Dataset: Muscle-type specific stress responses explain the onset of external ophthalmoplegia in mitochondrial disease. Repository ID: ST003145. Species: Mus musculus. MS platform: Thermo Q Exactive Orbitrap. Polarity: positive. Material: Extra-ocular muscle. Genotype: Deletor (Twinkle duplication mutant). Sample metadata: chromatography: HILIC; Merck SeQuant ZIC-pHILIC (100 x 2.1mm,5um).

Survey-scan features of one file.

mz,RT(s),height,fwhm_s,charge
127.050,326,2.5e5,23,-
151.062,326,2.4e5,6,-
117.102,326,2.0e5,9,-
95.060,326,1.8e5,12,-
67.029,326,1.7e5,20,-
126.066,326,1.5e5,6,-
99.092,326,1.4e5,13,-
101.071,326,1.3e5,8,-
169.122,326,1.3e5,8,-
111.055,326,1.1e5,12,-
186.185,326,1.0e5,36,-
120.066,326,9.4e4,22,-
198.043,326,9.2e4,15,-
214.099,326,9.1e4,27,-
141.066,328,9.4e5,21,-
207.113,328,8.7e5,20,1
242.284,328,2.5e5,25,-
139.042,328,2.1e5,14,-
313.175,328,1.5e5,25,-
124.112,330,1.2e6,15,1
277.272,330,1.0e5,14,-
137.059,332,7.6e5,11,-
314.092,333,3.8e5,16,-
302.196,333,1.9e5,27,-
129.066,333,1.3e5,7,-
141.091,333,1.2e5,13,-
173.129,335,1.6e6,29,1
141.114,335,1.7e5,7,-
347.150,335,1.5e5,13,-
139.073,335,1.4e5,7,-
125.071,335,1.2e5,15,-
171.102,335,1.1e5,12,-
276.269,336,3.7e5,29,-
180.033,336,3.7e5,25,-
96.044,336,2.1e5,20,-
207.133,336,1.4e5,26,-
216.196,336,1.1e5,33,-
186.076,336,1.0e5,21,-
228.232,337,4.7e5,30,1
136.056,337,3.9e5,9,-
